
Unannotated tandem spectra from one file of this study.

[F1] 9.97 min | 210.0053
strong (>30%): 180.966
medium (5-30%): 210.005
